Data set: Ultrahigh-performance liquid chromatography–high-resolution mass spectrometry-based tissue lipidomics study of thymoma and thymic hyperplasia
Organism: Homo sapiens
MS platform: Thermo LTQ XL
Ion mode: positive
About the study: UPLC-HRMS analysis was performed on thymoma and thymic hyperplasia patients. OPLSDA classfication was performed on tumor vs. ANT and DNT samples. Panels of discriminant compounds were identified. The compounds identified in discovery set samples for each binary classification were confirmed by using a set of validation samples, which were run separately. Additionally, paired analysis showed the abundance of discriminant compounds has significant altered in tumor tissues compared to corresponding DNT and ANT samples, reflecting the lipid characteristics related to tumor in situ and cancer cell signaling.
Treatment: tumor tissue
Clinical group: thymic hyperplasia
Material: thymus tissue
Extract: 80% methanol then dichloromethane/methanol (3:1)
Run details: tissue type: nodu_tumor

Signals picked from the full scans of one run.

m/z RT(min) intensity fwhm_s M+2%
172.133 16.95 9.3e3 7 -
110.060 16.95 8.9e3 9 -
391.291 16.95 8.4e3 13 -
874.750 16.96 5.1e4 3 -
385.339 16.96 9.9e3 30 -
296.258 16.96 5.9e3 7 -
133.105 16.98 6.4e3 5 -
445.400 17.01 1.1e4 6 -
877.838 17.02 5.7e4 12 -
384.338 17.02 3.2e4 4 -
902.759 17.02 3.1e4 9 -
902.893 17.02 2.7e4 9 -
902.692 17.02 1.7e4 9 -
902.710 17.02 1.7e4 8 -
902.661 17.02 1.3e4 4 -
114.091 17.02 1.2e4 18 -
876.565 17.02 1.0e4 7 -
782.724 17.02 9.3e3 15 -
903.777 17.04 4.6e4 9 -
219.203 17.04 3.3e4 8 -
219.454 17.04 1.7e4 12 -
1047.868 17.04 1.5e4 13 -
945.862 17.04 1.5e4 10 -
960.894 17.04 1.4e4 4 -
384.364 17.04 1.3e4 17 -
103.317 17.04 1.2e4 4 -
944.861 17.04 1.1e4 25 -
1073.884 17.04 9.6e3 12 -
885.797 17.04 6.4e3 6 -
103.205 17.05 4.7e4 8 -
871.716 17.05 3.5e4 13 -
384.336 17.05 3.0e4 17 -
200.012 17.05 2.8e4 14 -
225.707 17.05 2.2e4 10 -
273.494 17.05 1.8e4 7 -
603.498 17.05 1.6e4 9 -
944.838 17.05 1.4e4 6 -
384.324 17.05 1.2e4 34 -
225.958 17.05 1.2e4 10 -
886.788 17.05 1.2e4 10 -
857.749 17.05 1.1e4 10 -
212.699 17.05 9.6e3 8 -
919.826 17.05 8.7e3 12 -
198.066 17.05 7.7e3 26 -
190.864 17.05 7.4e3 11 -
876.900 17.07 2.5e4 10 -
876.669 17.07 1.9e4 7 -
933.786 17.07 1.8e4 10 -
903.763 17.07 1.8e4 9 -
222.420 17.07 6.2e3 6 -
199.964 17.07 5.7e3 13 -
903.875 17.08 3.3e4 6 -
920.826 17.08 1.9e4 17 -
946.842 17.08 1.7e4 12 -
903.752 17.08 1.5e4 10 -
902.951 17.08 1.3e4 7 -
876.640 17.08 1.2e4 6 -
876.600 17.08 1.2e4 6 -
384.324 17.08 1.1e4 15 -
790.559 17.08 9.4e3 19 -
946.878 17.08 8.9e3 10 -
918.823 17.10 1.9e4 20 -
876.690 17.10 1.5e4 9 -
877.712 17.10 1.4e4 6 -
242.175 17.10 1.2e4 25 -
881.809 17.10 8.7e3 5 -
856.744 17.11 3.9e4 13 -
198.142 17.11 3.3e4 7 -
577.479 17.11 1.2e4 10 -
858.791 17.11 9.5e3 8 -
103.429 17.11 7.1e3 7 -
954.847 17.12 2.9e4 13 -
601.401 17.12 6.2e3 24 -
980.863 17.14 8.6e3 20 -
876.949 17.14 7.4e3 5 -
961.896 17.14 6.2e3 7 -
330.264 17.14 6.1e3 7 -
945.843 17.14 5.7e3 13 -
338.327 17.15 1.1e4 9 -
426.320 17.15 1.1e4 8 -
126.055 17.15 1.0e4 19 -
861.811 17.15 7.3e3 6 -
603.470 17.15 6.7e3 5 -
161.071 17.15 6.2e3 12 -
473.393 17.15 4.8e3 8 -
630.417 17.17 9.1e3 8 -
896.772 17.17 6.7e3 14 -
792.574 17.17 5.1e3 25 -
228.990 17.17 4.6e3 7 -
916.830 17.19 5.3e4 10 -
384.370 17.19 1.2e4 20 -
860.807 17.19 7.4e3 17 -
981.866 17.19 6.7e3 7 -
429.388 17.19 6.5e3 7 -
834.790 17.20 1.1e4 16 -
900.777 17.20 8.4e3 7 -
869.698 17.22 5.9e3 19 -
139.050 17.22 4.6e3 6 -
384.336 17.23 3.0e4 17 -
339.336 17.23 8.0e3 15 -
130.159 17.25 1.6e4 10 -
895.772 17.25 7.1e3 14 -
109.076 17.25 6.2e3 12 -
384.380 17.25 5.7e3 9 -
284.295 17.25 4.7e3 7 -
664.456 17.25 4.5e3 8 -
869.755 17.26 7.4e3 9 -
618.372 17.26 6.3e3 9 -
190.106 17.28 6.2e3 19 -
935.802 17.29 2.3e4 10 -
103.541 17.29 1.3e4 6 -
429.427 17.29 1.1e4 11 -
951.775 17.29 1.0e4 14 -
125.986 17.29 5.7e3 37 -
925.761 17.31 5.1e4 11 23
103.429 17.31 4.2e4 7 -
100.762 17.31 3.5e4 5 -
934.868 17.31 2.1e4 7 -
430.377 17.31 1.1e4 12 -
966.204 17.31 7.5e3 6 -
429.366 17.31 7.3e3 14 -
226.211 17.31 6.5e3 6 -
384.385 17.31 6.2e3 9 -
178.159 17.31 4.6e3 7 -
899.746 17.32 2.5e4 8 29
385.340 17.32 9.8e3 27 -
947.882 17.32 5.5e3 15 -
857.759 17.32 5.1e3 12 -
956.862 17.34 3.6e4 11 -
200.015 17.34 1.4e4 13 -
900.747 17.34 1.4e4 11 -
952.779 17.34 7.9e3 13 -
123.091 17.34 5.0e3 23 -
920.752 17.34 5.0e3 7 -
982.875 17.34 4.9e3 6 -
265.195 17.34 4.6e3 6 -
853.804 17.35 4.8e4 10 -
936.805 17.35 1.5e4 13 -
880.717 17.35 8.3e3 15 -
146.118 17.35 6.7e3 7 -
200.018 17.35 6.5e3 5 -
890.777 17.35 4.4e3 6 -
384.365 17.37 1.5e4 13 -
966.219 17.37 7.1e3 11 -
645.094 17.39 7.4e3 6 -
618.382 17.39 5.8e3 11 -
822.682 17.39 4.4e3 18 -
338.332 17.40 1.4e4 27 -
862.823 17.40 8.5e3 13 -
328.285 17.40 5.5e3 30 -
429.373 17.42 4.6e4 21 -
918.846 17.42 2.7e4 14 15
866.816 17.42 1.7e4 16 -
241.558 17.42 4.8e3 11 -
407.339 17.42 4.5e3 5 -
892.831 17.43 3.3e4 12 -
121.120 17.43 1.7e4 8 -
904.888 17.43 7.4e3 8 -
722.559 17.43 4.6e3 10 -
198.145 17.45 1.6e4 7 -
279.093 17.45 4.4e3 8 -
944.859 17.46 6.4e3 18 -
174.128 17.46 5.3e3 6 -
893.835 17.48 1.8e4 15 -
867.819 17.48 9.3e3 17 -
848.558 17.48 5.2e3 34 -
586.391 17.48 4.5e3 9 -
338.328 17.49 2.1e4 8 -
146.081 17.49 8.2e3 46 -
265.144 17.49 5.7e3 28 -
429.434 17.53 7.2e3 9 -
384.336 17.54 3.7e4 15 -
953.793 17.54 8.7e3 8 -
852.786 17.54 5.4e3 9 -
789.545 17.54 4.6e3 13 -
429.420 17.56 1.2e4 43 -
200.018 17.56 1.1e4 10 -
100.762 17.56 6.0e3 6 -
909.854 17.56 5.8e3 8 -
987.911 17.56 4.7e3 4 -
958.878 17.57 5.3e4 10 -
911.803 17.57 1.4e4 11 -
937.817 17.57 1.3e4 12 -
963.834 17.57 6.7e3 14 -
103.653 17.57 5.9e3 6 -
881.835 17.59 2.7e4 11 -
383.336 17.59 7.6e3 6 -
885.788 17.59 6.3e3 10 -
984.893 17.61 1.1e4 16 -
927.777 17.61 8.1e3 9 -
384.299 17.61 5.2e3 10 -
213.004 17.61 5.1e3 13 -
384.398 17.61 5.1e3 13 -
384.385 17.62 9.1e3 36 -
384.315 17.62 8.8e3 12 -
141.114 17.65 7.2e3 8 -
384.406 17.67 4.8e3 9 -
894.847 17.68 1.6e4 15 -
161.071 17.68 5.5e3 30 -
522.597 17.68 4.6e3 18 -
